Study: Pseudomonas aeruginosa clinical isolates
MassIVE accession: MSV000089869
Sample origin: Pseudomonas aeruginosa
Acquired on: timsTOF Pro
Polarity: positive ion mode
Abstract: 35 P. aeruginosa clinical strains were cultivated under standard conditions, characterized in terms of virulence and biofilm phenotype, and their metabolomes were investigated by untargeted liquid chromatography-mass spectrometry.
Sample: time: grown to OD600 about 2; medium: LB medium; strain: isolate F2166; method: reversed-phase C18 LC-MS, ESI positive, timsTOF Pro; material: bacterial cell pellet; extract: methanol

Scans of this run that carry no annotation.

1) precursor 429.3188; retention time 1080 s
# large
429.318
# medium
90.976; 101.071; 158.963; 226.955
# small
64.975; 89.059; 156.957; 180.060; 323.160

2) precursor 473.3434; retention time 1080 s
# large
473.344
# small
102.055; 135.006; 135.115; 136.061; 140.903; 145.023; 183.107; 184.986

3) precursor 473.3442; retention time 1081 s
# large
473.344
# medium
70.066; 135.004; 194.117; 200.097; 268.189
# small
118.999; 142.948; 301.077; 348.884

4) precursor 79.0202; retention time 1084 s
# large
63.998; 79.021
# medium
61.010; 62.016; 62.991
# small
48.974; 55.981; 60.993; 64.968; 65.479

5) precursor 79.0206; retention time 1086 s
# large
63.997
# medium
48.974; 79.024
# small
60.972; 65.336; 77.038

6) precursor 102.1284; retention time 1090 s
# large
102.128
# medium
58.066; 59.061; 61.007; 70.011; 72.079; 74.095; 79.019

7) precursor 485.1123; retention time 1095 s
# large
485.113
# medium
156.956
# small
57.067; 123.116; 133.060; 172.924; 252.971; 282.903; 451.794; 453.291

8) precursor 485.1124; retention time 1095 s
# large
485.112
# medium
313.272
# small
81.068; 158.962; 197.081; 239.234; 314.274; 368.134; 453.297; 456.744

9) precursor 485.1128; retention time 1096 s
# large
485.113
# medium
313.273
# small
45.032; 57.069; 80.948; 136.066; 155.068; 156.954; 171.065; 288.940

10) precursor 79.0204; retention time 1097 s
# large
63.997; 79.022
# medium
77.036
# small
46.994; 48.974; 61.010; 61.926; 62.989; 65.000

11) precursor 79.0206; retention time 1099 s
# large
63.997
# medium
46.993; 62.018; 79.021
# small
61.011; 62.989; 77.038

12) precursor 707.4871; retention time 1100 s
# large
707.489
# medium
184.075
# small
123.047; 155.064; 157.038; 191.005; 301.267; 319.224; 324.897; 378.194

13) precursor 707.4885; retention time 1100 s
# large
707.490
# small
106.953; 174.939; 176.066; 226.951; 256.884; 390.855; 539.255; 548.322; 565.513

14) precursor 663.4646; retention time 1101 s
# large
663.463
# small
67.052; 90.975; 136.064; 142.940; 248.882; 294.885; 376.319; 555.830; 570.786

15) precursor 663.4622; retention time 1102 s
# large
663.464
# medium
521.454
# small
90.976; 176.072; 205.121; 226.951; 336.250; 340.941; 425.259; 437.858

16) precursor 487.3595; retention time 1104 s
# large
487.363
# medium
90.977; 156.954
# small
62.981; 70.064; 80.948; 158.976; 175.050; 180.068; 216.922

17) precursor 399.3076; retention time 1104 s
# large
399.307
# medium
81.018
# small
68.050; 155.070; 156.953; 174.124; 223.137; 311.294

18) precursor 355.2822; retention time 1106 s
# large
61.009; 355.282
# medium
101.041
# small
82.944; 90.977; 127.095; 191.118; 220.925; 252.084; 313.287

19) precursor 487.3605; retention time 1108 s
# large
487.360
# medium
80.948
# small
81.020; 82.948; 90.978; 112.076; 165.112; 194.110; 224.943; 301.142

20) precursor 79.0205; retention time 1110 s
# large
63.997
# medium
46.994; 61.010; 79.020
# small
62.017; 63.488; 66.075

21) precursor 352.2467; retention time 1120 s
# large
81.018
# medium
77.008; 80.947; 94.026; 108.044; 165.112; 194.115
# small
61.011; 136.073; 177.167

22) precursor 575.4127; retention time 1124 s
# large
575.413
# medium
70.065; 178.132
# small
149.016; 282.038; 284.235; 453.828; 530.310; 536.819; 538.077

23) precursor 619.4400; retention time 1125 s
# large
619.439
# medium
72.079; 156.952
# small
202.989; 218.123; 278.891; 291.231; 310.918; 386.804; 419.241

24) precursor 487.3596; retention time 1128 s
# large
487.360
# medium
80.948; 149.020; 156.957; 158.964
# small
57.031; 81.020; 90.975; 226.953; 284.998

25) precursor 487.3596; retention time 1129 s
# large
487.360
# medium
89.111; 314.276
# small
80.945; 149.131; 162.048; 162.128; 194.108; 226.951; 258.248

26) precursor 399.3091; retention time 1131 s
# large
399.308
# small
81.018; 128.145; 189.016; 216.923; 236.937; 260.113; 283.141

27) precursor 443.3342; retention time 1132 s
# large
443.333
# medium
97.068
# small
80.946; 90.976; 115.077; 163.909; 217.134; 265.174; 385.206

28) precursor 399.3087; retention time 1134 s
# large
81.018; 399.310
# medium
55.055; 136.930; 198.131; 231.082
# small
179.975; 225.077; 262.915; 355.212

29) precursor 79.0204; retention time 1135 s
# large
63.997
# medium
79.021
# small
61.374; 64.583

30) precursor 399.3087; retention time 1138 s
# large
399.308
# medium
81.018; 83.052; 95.010; 137.075; 225.091; 385.249
# small
293.176; 300.902; 362.246

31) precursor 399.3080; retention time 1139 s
# large
399.308
# medium
180.098
# small
80.948; 81.018; 118.923; 190.122; 202.026; 256.204; 346.218

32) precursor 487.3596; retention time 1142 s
# large
487.360
# medium
90.977; 156.954; 261.076
# small
186.014; 210.109; 216.925; 222.127; 224.944; 292.915

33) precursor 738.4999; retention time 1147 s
# large
164.009
# medium
55.053; 83.084; 120.966; 575.500; 597.476; 599.488; 695.462; 696.464; 738.500

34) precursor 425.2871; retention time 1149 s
# large
425.287
# medium
156.957; 301.112; 361.159
# small
156.041; 216.818; 290.926

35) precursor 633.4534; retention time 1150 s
# large
633.453
# medium
90.977; 226.951; 493.386
# small
60.052; 158.964; 165.114; 231.104; 380.185; 495.403

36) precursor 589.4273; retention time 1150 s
# large
589.427
# small
68.049; 96.053; 114.952; 133.086; 270.220; 308.907; 403.321; 515.253; 587.546

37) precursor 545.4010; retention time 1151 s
# large
545.400
# small
80.948; 86.094; 95.087; 150.030; 156.951; 194.112; 223.129; 398.868; 509.848

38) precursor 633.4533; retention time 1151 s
# large
633.452
# medium
90.977; 158.965; 226.952; 493.387
# small
81.072; 131.044; 183.145; 296.988; 315.189

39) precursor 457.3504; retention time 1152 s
# large
457.350
# small
137.011; 142.938; 166.090; 183.076; 184.987; 252.953; 259.125; 353.209; 363.180

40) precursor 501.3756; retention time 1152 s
# large
501.377
# small
87.041; 90.974; 156.955; 223.136; 228.967; 246.126; 288.823; 454.248

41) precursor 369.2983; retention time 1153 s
# large
369.298
# medium
96.990; 101.021
# small
186.134; 233.914

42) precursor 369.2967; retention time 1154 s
# large
369.298
# medium
96.993
# small
80.945; 107.966; 110.000; 148.958; 200.854; 233.045; 254.124; 311.252

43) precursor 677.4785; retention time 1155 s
# large
677.477
# small
81.074; 162.940; 278.904; 326.833; 442.323; 480.360; 482.946; 603.390; 647.619

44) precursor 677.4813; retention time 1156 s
# large
677.479
# medium
81.017; 90.977; 216.929; 320.963
# small
132.989; 210.109; 226.951; 444.743; 536.617

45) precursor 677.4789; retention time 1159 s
# large
677.478
# medium
90.976
# small
81.020; 137.108; 149.014; 180.097; 214.912; 349.203; 590.475; 604.417

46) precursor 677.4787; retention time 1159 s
# large
677.477
# medium
124.114; 368.183; 444.032
# small
201.956; 226.950; 272.073; 284.881; 486.776; 619.007

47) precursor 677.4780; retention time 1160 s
# large
677.475
# medium
67.053; 70.063; 174.129; 290.921; 327.857; 397.343; 424.203
# small
347.252; 407.981

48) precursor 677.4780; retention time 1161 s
# large
677.478
# medium
102.053; 120.986; 186.050; 268.937
# small
165.110; 226.956; 267.115; 642.405; 653.422

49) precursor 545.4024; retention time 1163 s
# large
545.403
# small
68.007; 85.064; 87.043; 89.062; 148.939; 156.954; 172.110; 184.110; 264.098

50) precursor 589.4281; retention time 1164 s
# large
589.428
# medium
80.948; 184.118; 350.238
# small
117.090; 158.967; 185.122; 216.085; 216.923; 294.228

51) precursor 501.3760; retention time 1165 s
# large
501.375
# small
85.983; 158.962; 170.971; 173.079; 195.003; 306.225; 307.265; 499.364; 499.710

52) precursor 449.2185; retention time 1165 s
# large
449.217
# medium
90.978; 345.243
# small
158.962; 162.050; 176.134; 203.092; 226.949; 247.056; 327.289

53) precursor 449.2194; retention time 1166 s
# large
449.217
# medium
226.951
# small
108.946; 162.076; 172.130; 176.940; 235.097; 321.202; 337.272; 369.294

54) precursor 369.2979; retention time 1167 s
# large
369.296
# medium
85.104; 96.990; 147.103; 161.056; 184.987
# small
62.980; 174.017; 353.276; 359.254

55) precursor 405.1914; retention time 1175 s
# large
405.192
# medium
338.660
# small
80.947; 110.071; 158.962; 175.054; 200.979; 246.008; 328.206

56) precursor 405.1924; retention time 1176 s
# large
405.192
# medium
235.094
# small
103.076; 135.004; 135.088; 157.956; 174.127; 267.117; 313.147; 369.365

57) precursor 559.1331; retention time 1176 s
# large
559.130
# small
90.977; 115.055; 158.978; 163.037; 198.134; 210.120; 301.178; 356.072; 372.275

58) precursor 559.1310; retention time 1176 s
# large
559.130
# small
166.920; 220.932; 223.063; 226.950; 231.037; 267.996; 308.236; 333.273; 557.328

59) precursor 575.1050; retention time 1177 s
# large
116.069; 142.938; 242.932; 312.036; 318.132; 420.364; 510.916; 575.106
# medium
326.227; 573.517

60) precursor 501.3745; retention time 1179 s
# large
501.376
# medium
115.077
# small
57.032; 90.976; 117.089; 226.950; 499.500

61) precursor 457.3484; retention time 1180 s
# large
457.348
# medium
186.978
# small
85.997; 90.975; 111.042; 120.987; 121.012; 175.129; 204.083; 322.869

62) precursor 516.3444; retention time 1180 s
# large
516.345
# small
90.977; 104.107; 106.953; 148.064; 158.965; 163.034; 184.991; 238.164; 387.236

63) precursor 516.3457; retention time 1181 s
# large
516.345
# small
73.047; 106.954; 185.165; 185.983; 187.096; 213.036; 226.951; 244.016; 495.309

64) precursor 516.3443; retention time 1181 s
# large
516.343
# small
57.031; 90.976; 164.919; 252.974; 253.046; 265.958; 280.180; 429.264; 504.288

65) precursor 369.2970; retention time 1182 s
# large
369.298
# medium
60.080; 73.045; 96.993; 98.918; 98.990; 104.078; 210.111; 220.102; 250.966

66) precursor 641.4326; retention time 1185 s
# large
641.433
# medium
226.951
# small
96.922; 134.995; 149.018; 222.904; 224.937; 229.002; 307.864; 311.123

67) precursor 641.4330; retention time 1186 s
# large
641.432
# medium
176.066
# small
145.099; 158.964; 184.985; 222.139; 226.949; 234.891; 311.249; 402.837

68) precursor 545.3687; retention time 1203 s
# large
545.366
# medium
57.033
# small
81.069; 84.962; 90.976; 163.033; 272.947; 284.909; 289.169; 432.282

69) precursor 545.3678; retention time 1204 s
# large
545.367
# small
59.049; 80.948; 101.070; 105.069; 117.093; 154.972; 184.113; 195.101; 216.927

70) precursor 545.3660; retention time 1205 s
# large
545.367
# small
57.031; 59.048; 70.064; 80.946; 90.977; 158.968; 181.025; 226.951; 448.292

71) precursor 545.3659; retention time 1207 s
# large
545.365
# small
90.980; 97.024; 154.095; 159.124; 189.098; 216.925; 244.203; 416.323; 487.786

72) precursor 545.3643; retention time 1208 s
# large
545.365
# small
81.030; 82.943; 133.090; 141.126; 156.953; 214.069; 216.923; 250.182; 530.791

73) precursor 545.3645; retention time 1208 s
# large
545.366
# small
80.947; 118.095; 137.057; 156.953; 177.116; 272.945; 364.293; 389.190; 419.276

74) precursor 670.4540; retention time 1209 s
# large
670.452
# medium
217.137
# small
69.044; 224.935; 226.947; 265.958; 306.209; 621.395; 638.390; 647.781

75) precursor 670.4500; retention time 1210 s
# large
670.452
# medium
226.950; 468.800; 477.832
# small
59.047; 233.174; 242.925; 262.077; 333.206; 575.408

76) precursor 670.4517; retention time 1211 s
# large
670.450
# medium
89.061; 90.977; 158.964; 226.952; 233.098; 430.909
# small
162.049; 448.289; 591.454

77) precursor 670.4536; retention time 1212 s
# large
670.454
# medium
60.052; 158.962; 264.931; 352.828; 446.838; 534.980
# small
90.977; 272.935; 590.448

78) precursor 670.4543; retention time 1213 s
# large
670.451
# medium
90.977; 98.917; 213.110; 447.291; 590.449; 664.020
# small
161.119; 174.090; 410.829

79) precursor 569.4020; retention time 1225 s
# large
569.402
# medium
90.977; 226.950
# small
70.065; 71.084; 86.095; 124.935; 158.962; 264.173; 314.282

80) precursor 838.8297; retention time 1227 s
# large
90.977; 156.954; 226.950
# medium
96.922; 158.966; 162.942; 174.936; 362.926; 368.830; 430.911

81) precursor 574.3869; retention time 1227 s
# large
574.386
# small
55.053; 57.035; 110.072; 166.116; 174.088; 226.949; 332.234; 387.238; 516.874

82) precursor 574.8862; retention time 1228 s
# large
574.889
# small
176.066; 222.125; 239.171; 262.895; 275.210; 367.182; 438.098; 446.279; 568.037

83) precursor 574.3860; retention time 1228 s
# large
574.386
# small
57.033; 80.945; 81.030; 90.978; 142.940; 166.127; 226.948; 232.122; 572.525

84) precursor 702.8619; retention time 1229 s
# large
90.977; 226.951
# medium
156.954; 158.964; 292.930; 362.924
# small
57.034; 135.002; 155.107; 700.468

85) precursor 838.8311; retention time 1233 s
# large
90.977; 158.964; 226.950; 362.928
# medium
156.953; 222.088; 294.935; 430.913; 602.308; 740.771

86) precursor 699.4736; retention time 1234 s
# large
699.475
# medium
90.977; 97.063; 156.953; 158.962; 224.941; 226.951; 428.902; 527.014
# small
492.781

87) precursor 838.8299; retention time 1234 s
# large
90.976; 226.951
# medium
156.956; 158.964; 170.970; 292.929; 294.941; 360.919; 362.928
# small
277.106

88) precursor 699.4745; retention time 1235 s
# large
699.472
# medium
90.978; 156.954; 226.954
# small
186.119; 193.023; 216.921; 224.942; 292.932; 658.801

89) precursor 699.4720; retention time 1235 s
# large
699.472
# medium
156.954
# small
80.948; 89.059; 216.924; 224.032; 226.955; 292.930; 362.927; 380.871

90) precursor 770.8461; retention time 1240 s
# large
90.977; 226.952
# medium
156.954; 158.967; 164.987; 179.002; 180.980; 292.928
# small
294.936; 430.921

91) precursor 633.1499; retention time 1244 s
# large
226.951; 633.148
# medium
90.977; 156.954
# small
70.062; 73.047; 158.968; 165.115; 224.941; 240.174

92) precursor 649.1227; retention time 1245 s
# large
647.432
# medium
127.038; 156.955; 175.034; 226.952; 241.917; 242.925; 453.912; 647.355; 649.121

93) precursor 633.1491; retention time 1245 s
# large
226.952; 633.148
# medium
90.976
# small
156.953; 158.965; 164.106; 224.943; 268.204; 292.931; 362.927

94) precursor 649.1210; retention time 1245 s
# large
647.432
# medium
90.977; 101.075; 147.102; 160.951; 191.075; 240.917; 252.869; 308.908; 649.127

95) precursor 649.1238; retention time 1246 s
# large
647.432
# medium
90.977; 101.062; 106.951; 136.112; 158.964; 226.948; 242.925; 373.143; 479.351

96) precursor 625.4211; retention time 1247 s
# large
625.419
# medium
90.977; 158.963; 216.920; 226.951; 352.895
# small
156.954; 181.100; 207.032; 210.050

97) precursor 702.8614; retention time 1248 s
# large
90.977; 226.952
# medium
156.954; 292.928
# small
55.017; 91.979; 158.964; 362.923; 363.928; 428.926

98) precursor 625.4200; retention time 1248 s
# large
226.952; 625.419
# medium
90.978; 158.967
# small
156.957; 165.112; 216.922; 355.069; 362.921; 445.125

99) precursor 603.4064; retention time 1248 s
# large
603.406
# medium
90.977
# small
71.073; 80.947; 81.031; 122.095; 180.006; 197.013; 216.921; 601.552

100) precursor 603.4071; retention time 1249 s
# large
603.406
# small
62.983; 64.977; 129.987; 157.123; 179.000; 227.133; 273.110; 319.068; 601.693

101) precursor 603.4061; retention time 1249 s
# large
603.406
# small
57.031; 59.049; 89.059; 99.082; 128.954; 134.093; 158.965; 281.065; 330.056

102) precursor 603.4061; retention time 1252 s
# large
603.407
# small
57.033; 59.049; 99.080; 100.081; 101.069; 157.123; 158.964; 226.953; 274.939

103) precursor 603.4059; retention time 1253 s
# large
603.406
# small
90.976; 99.080; 101.094; 158.964; 177.122; 226.950; 234.080; 244.082; 264.934

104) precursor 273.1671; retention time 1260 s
# large
273.168
# medium
80.947; 120.045
# small
94.064; 130.063; 143.070; 169.091; 200.042

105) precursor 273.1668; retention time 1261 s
# large
273.166
# medium
124.086; 130.068
# small
139.136; 149.021; 238.118

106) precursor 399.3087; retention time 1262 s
# large
399.307
# medium
94.028
# small
81.020; 96.037; 122.062; 165.116; 206.959; 224.072; 355.218; 384.361

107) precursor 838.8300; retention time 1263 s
# large
90.977; 226.952
# medium
156.953; 158.966; 294.943; 362.924; 430.914
# small
292.931; 316.916; 496.890

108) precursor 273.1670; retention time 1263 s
# large
273.167
# medium
146.057; 172.078; 180.079
# small
108.070; 173.116; 191.108

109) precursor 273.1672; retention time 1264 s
# large
273.166
# medium
90.977; 95.084; 258.126
# small
130.064; 160.112

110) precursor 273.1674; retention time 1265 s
# large
273.166
# medium
74.062; 80.952; 93.055; 144.081; 151.085; 156.955; 172.075; 194.121
# small
227.171

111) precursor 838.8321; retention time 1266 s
# large
90.977; 156.953; 158.965; 226.951; 362.927; 430.912
# medium
132.987; 227.959; 360.915; 431.912

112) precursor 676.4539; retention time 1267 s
# large
676.455
# medium
135.003; 158.965; 226.953; 674.648
# small
58.036; 142.937; 146.926; 224.941; 290.913

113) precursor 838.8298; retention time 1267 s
# large
90.977; 226.952
# medium
156.955; 158.965; 224.943; 362.925; 430.916
# small
227.950; 428.905; 496.911

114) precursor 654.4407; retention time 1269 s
# large
654.440
# small
142.937; 216.927; 217.998; 245.947; 282.907; 381.059; 410.866; 448.818; 652.591

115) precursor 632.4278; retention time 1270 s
# large
632.428
# medium
90.977; 156.956; 226.951
# small
158.962; 292.929; 362.922; 428.900; 630.604; 630.669

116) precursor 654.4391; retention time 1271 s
# large
654.441
# small
90.978; 112.051; 232.916; 276.929; 362.930; 448.907; 609.429; 652.576; 652.665

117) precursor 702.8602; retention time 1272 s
# large
90.977; 226.952
# medium
156.954; 158.964; 362.927; 430.913; 700.670
# small
57.033; 224.946; 226.918

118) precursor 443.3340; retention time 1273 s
# large
443.334
# medium
59.059; 69.044
# small
120.079; 130.070; 170.971; 172.036; 172.929; 190.069; 205.045
